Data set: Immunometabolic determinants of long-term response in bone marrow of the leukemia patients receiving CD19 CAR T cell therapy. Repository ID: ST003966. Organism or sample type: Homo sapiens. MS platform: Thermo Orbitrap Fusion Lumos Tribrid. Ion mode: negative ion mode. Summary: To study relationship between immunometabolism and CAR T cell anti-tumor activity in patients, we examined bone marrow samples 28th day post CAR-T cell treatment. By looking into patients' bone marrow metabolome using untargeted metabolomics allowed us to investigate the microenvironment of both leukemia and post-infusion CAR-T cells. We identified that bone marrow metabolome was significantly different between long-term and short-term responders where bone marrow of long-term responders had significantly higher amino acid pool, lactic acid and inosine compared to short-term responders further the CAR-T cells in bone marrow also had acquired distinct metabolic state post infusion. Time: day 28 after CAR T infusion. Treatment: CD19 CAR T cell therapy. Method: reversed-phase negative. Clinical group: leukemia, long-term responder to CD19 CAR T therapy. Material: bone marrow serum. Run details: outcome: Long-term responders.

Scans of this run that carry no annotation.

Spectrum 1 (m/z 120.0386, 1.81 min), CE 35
    76.048:100
    77.054:12
    120.037:8

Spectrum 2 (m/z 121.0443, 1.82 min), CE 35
    44.998:13
    77.054:98
    78.058:10
    79.058:100
    79.061:13
    85.096:5
    87.094:4
    119.051:5

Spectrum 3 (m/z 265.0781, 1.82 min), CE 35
    73.946:11
    77.054:80
    78.057:45
    89.940:4
    101.940:20
    102.027:6
    117.935:33
    121.044:100
    122.047:95
    132.989:29
    161.893:6
    162.893:5
    176.979:29
    220.968:8

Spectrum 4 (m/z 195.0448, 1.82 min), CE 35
    42.009:8
    44.025:8
    45.031:7
    59.047:8
    60.053:30
    61.059:26
    68.025:6
    87.042:21
    88.015:51
    88.048:62
    89.021:100
    89.054:27
    90.027:16
    96.960:26
    112.014:38
    113.021:97
    114.027:61
    160.841:51

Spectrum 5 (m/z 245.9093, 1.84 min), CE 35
    125.873:100

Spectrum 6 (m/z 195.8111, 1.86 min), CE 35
    42.009:9
    44.025:8
    45.031:5
    59.047:8
    60.053:25
    61.059:23
    87.042:16
    88.015:52
    88.048:54
    89.021:100
    89.054:24
    90.024:7
    90.027:16
    112.014:30
    113.021:84
    114.027:59
    160.841:50
    195.810:6

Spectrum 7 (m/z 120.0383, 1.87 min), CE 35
    61.988:6
    76.048:100
    77.054:9
    120.038:5

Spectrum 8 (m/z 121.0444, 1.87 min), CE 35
    77.054:100
    121.044:9

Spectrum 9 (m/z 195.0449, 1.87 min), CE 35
    41.003:6
    42.009:7
    44.025:8
    45.031:7
    59.047:7
    60.053:26
    61.059:22
    87.042:20
    88.015:48
    88.048:61
    89.021:100
    89.054:26
    90.027:14
    96.960:69
    112.014:38
    113.021:82
    114.027:62
    160.841:18

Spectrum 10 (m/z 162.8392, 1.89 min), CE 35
    41.007:14
    44.998:100
    82.980:16
    118.918:90
    118.992:62
    134.913:37
    162.838:89

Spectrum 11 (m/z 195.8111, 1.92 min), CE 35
    42.009:7
    44.025:6
    45.031:5
    59.047:5
    60.053:18
    61.059:18
    87.042:12
    88.014:35
    88.048:37
    89.021:62
    89.054:17
    90.027:9
    112.014:23
    113.021:48
    114.027:36
    115.030:4
    160.841:100
    195.810:12

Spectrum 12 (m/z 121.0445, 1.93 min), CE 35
    77.054:100
    121.044:9

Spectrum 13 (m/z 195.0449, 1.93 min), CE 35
    42.009:9
    44.025:7
    45.031:7
    59.047:6
    60.053:27
    61.059:21
    68.025:7
    87.042:19
    88.015:43
    88.048:57
    89.021:100
    89.054:27
    90.027:14
    96.960:60
    112.014:34
    113.021:86
    114.027:58
    160.841:60

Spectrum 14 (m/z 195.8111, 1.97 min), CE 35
    42.009:7
    44.025:5
    45.031:5
    60.053:19
    61.059:15
    87.042:10
    88.014:32
    88.048:31
    89.021:59
    89.054:10
    90.024:4
    90.027:10
    112.014:16
    113.021:43
    114.027:27
    160.841:100
    195.810:10

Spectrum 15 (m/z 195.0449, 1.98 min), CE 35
    42.009:9
    45.031:7
    59.047:7
    60.053:24
    61.059:24
    69.031:6
    87.042:19
    88.015:50
    88.048:51
    89.021:100
    89.054:25
    90.027:15
    96.960:72
    104.928:6
    112.014:32
    113.021:95
    114.027:62
    160.841:61

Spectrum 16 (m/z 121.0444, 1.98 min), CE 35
    77.054:100
    121.044:10

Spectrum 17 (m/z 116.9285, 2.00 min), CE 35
    99.925:100
    116.928:60

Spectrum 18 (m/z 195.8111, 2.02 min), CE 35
    42.009:11
    44.025:9
    60.053:29
    61.059:24
    68.025:7
    87.042:19
    88.015:50
    88.048:61
    89.021:100
    89.051:7
    89.054:29
    90.027:15
    96.959:8
    112.014:45
    113.021:96
    114.027:71
    160.841:77
    181.138:7

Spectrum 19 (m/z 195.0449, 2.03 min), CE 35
    42.009:12
    45.031:6
    60.053:32
    61.059:23
    68.025:6
    87.042:18
    88.015:45
    88.048:57
    88.051:7
    89.021:100
    89.054:22
    90.027:16
    96.960:88
    104.928:9
    112.014:33
    113.021:73
    114.027:55
    160.841:29

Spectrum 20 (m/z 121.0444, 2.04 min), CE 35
    75.008:5
    77.054:100
    92.026:5
    121.044:7

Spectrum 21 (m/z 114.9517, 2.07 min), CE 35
    41.003:10
    41.998:12
    44.998:20
    47.002:13
    58.933:5
    62.021:6
    65.025:5
    68.995:32
    97.931:100
    107.010:6
    114.951:66

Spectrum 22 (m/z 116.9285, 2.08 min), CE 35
    73.029:7
    100.925:100

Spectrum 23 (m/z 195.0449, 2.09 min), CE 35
    42.009:12
    44.025:8
    45.031:5
    59.047:5
    60.053:29
    61.059:24
    68.025:8
    87.042:15
    88.015:41
    88.048:58
    89.021:100
    89.054:23
    90.027:16
    96.960:74
    112.014:34
    113.021:84
    114.027:59
    160.842:7

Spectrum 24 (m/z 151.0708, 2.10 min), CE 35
    86.051:43
    88.067:100
    106.077:74
    107.953:4
    151.070:8

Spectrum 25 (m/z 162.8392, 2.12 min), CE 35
    44.998:100
    50.060:17
    51.929:16
    62.023:16
    92.995:26
    118.918:71
    118.992:73
    119.050:21
    134.913:32
    145.890:25
    162.838:90

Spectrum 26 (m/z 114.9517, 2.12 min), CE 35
    41.998:12
    44.998:9
    47.002:15
    64.888:5
    68.995:33
    97.931:100
    109.013:5
    114.951:77

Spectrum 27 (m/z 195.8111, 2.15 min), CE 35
    42.009:8
    45.031:6
    60.053:15
    61.059:16
    87.042:14
    88.015:38
    88.048:47
    89.021:58
    89.054:19
    90.027:10
    96.959:11
    112.014:24
    112.018:6
    113.021:66
    113.955:6
    114.027:38
    160.841:100
    195.810:9

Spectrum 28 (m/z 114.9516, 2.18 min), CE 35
    41.998:8
    44.998:13
    46.952:5
    47.002:16
    59.013:9
    62.892:6
    68.995:31
    96.855:5
    97.931:100
    105.941:5
    114.951:86

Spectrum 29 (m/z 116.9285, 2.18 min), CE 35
    73.029:4
    99.925:100
    116.928:57

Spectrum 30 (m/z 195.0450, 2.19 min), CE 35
    45.031:10
    59.047:13
    60.053:37
    61.059:29
    68.025:8
    69.031:8
    87.042:16
    88.015:49
    88.048:52
    89.021:100
    89.054:27
    90.027:14
    96.960:52
    104.928:15
    112.014:37
    113.021:99
    114.027:70
    160.841:60

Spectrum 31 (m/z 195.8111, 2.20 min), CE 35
    54.057:5
    59.047:6
    60.053:16
    60.055:5
    61.059:16
    61.988:5
    87.042:8
    88.015:20
    88.048:26
    89.021:59
    89.054:11
    90.027:10
    112.014:17
    113.021:40
    114.027:29
    114.032:5
    160.841:100
    195.810:9

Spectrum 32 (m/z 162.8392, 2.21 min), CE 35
    44.998:100
    92.995:23
    118.918:94
    118.992:81
    118.996:18
    134.913:39
    145.862:19
    145.890:28
    162.838:75

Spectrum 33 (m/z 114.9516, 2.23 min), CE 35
    41.998:10
    44.998:16
    47.002:18
    47.065:5
    60.997:6
    68.995:41
    71.014:8
    85.052:6
    91.060:6
    97.931:92
    113.147:6
    114.951:100

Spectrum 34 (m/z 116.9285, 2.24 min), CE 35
    73.029:5
    99.925:100
    116.928:56

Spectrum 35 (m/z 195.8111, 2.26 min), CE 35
    42.009:17
    52.942:10
    60.053:25
    61.059:20
    61.988:16
    79.963:11
    87.041:20
    88.015:53
    88.048:57
    89.021:94
    89.054:27
    90.027:20
    112.014:37
    113.021:93
    114.027:48
    146.071:9
    160.841:100
    177.843:10

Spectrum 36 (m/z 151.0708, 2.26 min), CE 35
    41.998:5
    44.998:7
    79.022:4
    86.051:42
    88.066:100
    106.077:73
    108.956:6
    118.031:4
    135.907:4
    151.070:12

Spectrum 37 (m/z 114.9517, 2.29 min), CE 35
    41.998:11
    42.984:6
    44.998:11
    47.002:19
    68.995:50
    71.014:6
    81.953:8
    97.931:100
    114.951:97

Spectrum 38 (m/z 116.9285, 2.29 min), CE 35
    73.029:5
    99.925:100
    116.928:55

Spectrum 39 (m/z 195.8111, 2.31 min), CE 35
    59.047:9
    60.053:23
    61.059:18
    70.046:8
    87.042:17
    88.015:32
    88.048:39
    89.021:83
    89.054:14
    90.027:10
    112.014:19
    113.021:64
    113.955:8
    114.027:36
    122.962:8
    160.841:100
    166.892:8
    195.811:9

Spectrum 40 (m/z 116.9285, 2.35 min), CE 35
    73.029:4
    99.925:100
    116.928:59

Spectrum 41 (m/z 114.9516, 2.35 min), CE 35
    41.998:13
    43.020:6
    44.998:20
    47.002:11
    49.068:6
    50.938:6
    52.007:6
    68.995:34
    74.022:6
    76.110:6
    81.973:6
    91.919:6
    97.931:85
    114.951:100

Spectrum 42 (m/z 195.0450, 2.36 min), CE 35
    42.009:9
    44.025:12
    44.998:10
    45.031:11
    60.053:33
    61.059:27
    87.042:14
    88.014:59
    88.048:60
    89.021:100
    89.054:26
    90.027:11
    96.960:37
    104.929:15
    112.014:53
    113.021:92
    114.027:57
    160.841:61

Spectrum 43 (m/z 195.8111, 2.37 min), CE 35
    57.027:7
    59.047:8
    60.053:12
    61.059:14
    66.096:7
    82.991:6
    87.042:11
    88.015:35
    88.048:28
    89.021:58
    89.054:11
    105.889:6
    112.014:20
    113.021:60
    114.027:28
    160.841:100
    167.965:8
    195.811:11

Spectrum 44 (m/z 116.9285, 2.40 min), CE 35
    73.029:4
    99.925:100
    116.928:55

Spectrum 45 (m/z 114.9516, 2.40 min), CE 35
    40.908:5
    41.998:12
    44.998:20
    47.002:18
    68.995:27
    71.013:6
    73.890:6
    97.931:87
    114.951:100

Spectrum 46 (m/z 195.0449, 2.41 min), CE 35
    41.003:9
    45.031:9
    60.053:28
    61.059:19
    78.959:8
    87.042:14
    88.014:46
    88.048:48
    89.021:100
    89.054:23
    90.027:15
    96.960:31
    104.929:17
    112.014:41
    113.021:83
    114.027:54
    132.917:9
    160.841:52

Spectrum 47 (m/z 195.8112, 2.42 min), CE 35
    52.999:9
    60.053:21
    61.059:15
    72.093:10
    87.041:12
    88.015:49
    88.048:45
    89.021:90
    89.054:23
    90.027:18
    93.993:11
    112.014:32
    113.021:69
    113.955:13
    114.027:53
    160.841:100
    180.862:11
    195.810:19

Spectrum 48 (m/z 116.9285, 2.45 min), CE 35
    73.029:4
    99.925:100
    116.928:55

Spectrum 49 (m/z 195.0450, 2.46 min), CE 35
    45.031:10
    59.047:9
    60.053:29
    61.059:28
    82.109:8
    87.042:17
    88.014:45
    88.048:56
    89.021:96
    89.054:31
    90.027:9
    95.003:8
    96.959:38
    104.928:15
    112.014:38
    113.021:100
    114.027:60
    160.841:65

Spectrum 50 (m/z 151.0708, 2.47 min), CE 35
    44.998:6
    86.051:38
    87.970:4
    88.066:100
    106.077:81
    116.910:4
    151.070:8

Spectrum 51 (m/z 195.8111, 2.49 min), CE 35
    41.998:9
    58.996:8
    60.053:13
    61.059:15
    88.015:26
    88.048:26
    89.021:57
    89.054:17
    90.027:12
    112.014:23
    113.021:64
    114.027:36
    153.861:10
    160.841:100
    161.839:10
    195.810:13

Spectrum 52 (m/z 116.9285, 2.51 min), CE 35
    99.925:100
    116.928:61

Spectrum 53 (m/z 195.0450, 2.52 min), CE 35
    44.025:11
    45.031:11
    59.047:18
    60.053:25
    61.059:27
    68.025:12
    87.042:23
    88.015:44
    88.048:49
    89.021:88
    89.054:23
    90.027:20
    96.960:25
    104.928:27
    112.015:25
    113.021:100
    114.027:70
    160.842:58

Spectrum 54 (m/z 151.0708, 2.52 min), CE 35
    41.998:5
    44.998:6
    86.051:36
    88.066:100
    106.077:66
    151.070:10

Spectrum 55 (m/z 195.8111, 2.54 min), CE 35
    41.998:12
    42.009:16
    45.031:13
    60.053:20
    61.059:18
    87.042:21
    88.015:32
    88.048:38
    89.021:70
    89.054:20
    112.014:25
    113.021:75
    114.027:29
    138.997:11
    160.841:100
    177.843:11
    189.045:11
    195.810:14

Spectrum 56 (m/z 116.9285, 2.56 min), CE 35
    73.029:6
    99.925:100
    116.928:57

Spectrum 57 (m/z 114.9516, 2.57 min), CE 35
    41.998:13
    44.998:19
    47.002:25
    68.995:33
    80.093:5
    94.081:6
    97.931:81
    107.027:7
    114.951:100

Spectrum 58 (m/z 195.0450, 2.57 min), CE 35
    42.009:9
    44.998:11
    60.053:22
    60.931:9
    61.059:20
    87.042:18
    88.014:42
    88.048:51
    89.021:99
    89.054:21
    90.027:17
    96.959:25
    104.928:18
    112.014:30
    112.956:11
    113.021:100
    114.027:55
    160.842:44

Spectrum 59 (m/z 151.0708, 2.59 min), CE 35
    84.917:4
    86.051:34
    88.066:100
    106.077:67
    138.935:4
    151.070:6

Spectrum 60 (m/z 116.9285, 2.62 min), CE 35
    73.029:6
    99.925:100
    116.928:58

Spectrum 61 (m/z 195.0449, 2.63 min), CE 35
    42.009:10
    44.025:10
    60.053:26
    61.059:30
    87.042:20
    88.014:31
    88.048:63
    89.021:100
    89.054:28
    90.027:10
    96.959:21
    104.928:20
    112.014:30
    113.021:91
    114.027:59
    114.951:10
    130.992:15
    160.841:23

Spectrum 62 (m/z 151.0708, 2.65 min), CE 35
    44.998:8
    86.051:38
    88.066:100
    106.077:72
    151.070:10

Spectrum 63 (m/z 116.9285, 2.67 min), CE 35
    73.029:6
    99.925:100
    116.928:67

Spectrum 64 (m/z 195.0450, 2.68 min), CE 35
    44.025:13
    59.047:11
    60.053:35
    61.059:25
    87.042:17
    88.014:57
    88.048:60
    89.021:100
    89.054:19
    90.027:16
    96.960:19
    104.928:30
    112.014:29
    112.956:14
    113.021:97
    114.027:46
    132.935:14
    160.841:65

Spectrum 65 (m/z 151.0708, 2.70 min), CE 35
    44.998:8
    86.051:37
    88.066:100
    106.077:68
    151.070:8

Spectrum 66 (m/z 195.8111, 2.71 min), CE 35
    60.053:16
    61.059:15
    61.988:14
    76.001:12
    88.015:23
    88.048:34
    89.021:74
    89.054:15
    94.916:11
    112.014:16
    113.021:63
    114.027:33
    155.060:12
    160.841:100
    195.810:15

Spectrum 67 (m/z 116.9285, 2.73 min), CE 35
    73.029:5
    99.925:100
    116.928:63

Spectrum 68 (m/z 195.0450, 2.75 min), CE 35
    40.966:10
    60.053:40
    61.026:13
    61.059:20
    78.959:16
    87.042:26
    88.015:37
    88.048:52
    89.021:100
    89.054:31
    90.027:18
    96.960:14
    104.928:37
    112.015:27
    113.021:75
    114.027:74
    160.841:62
    166.173:10

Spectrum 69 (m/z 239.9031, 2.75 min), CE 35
    88.587:14
    100.621:13
    120.432:15
    149.580:18
    149.588:22
    149.597:24
    149.606:49
    149.615:95
    149.625:100
    149.634:62
    149.643:34
    149.651:25
    149.660:23
    178.294:26
    178.397:13
    186.251:15
    223.093:16

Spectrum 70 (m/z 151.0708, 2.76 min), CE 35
    44.998:11
    71.956:4
    86.051:38
    88.066:100
    106.077:69
    151.070:11

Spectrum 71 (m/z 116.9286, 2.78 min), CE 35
    73.029:6
    99.925:100
    116.928:58

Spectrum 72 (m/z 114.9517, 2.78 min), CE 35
    41.998:8
    44.998:16
    47.002:20
    68.995:30
    71.018:6
    97.931:69
    105.978:5
    114.951:100

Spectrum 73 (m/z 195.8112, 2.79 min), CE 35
    60.053:14
    61.059:15
    61.988:27
    68.022:12
    72.094:13
    88.014:36
    88.048:37
    89.021:67
    89.054:22
    90.027:23
    105.050:16
    112.015:31
    113.021:45
    113.955:24
    114.027:52
    160.841:100

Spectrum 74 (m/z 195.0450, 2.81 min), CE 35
    44.004:11
    60.053:35
    61.059:29
    85.032:11
    87.041:36
    88.015:35
    88.048:68
    89.021:93
    89.054:26
    96.960:14
    104.928:43
    112.015:26
    113.021:100
    114.027:59
    130.992:22
    160.841:67
    169.931:11
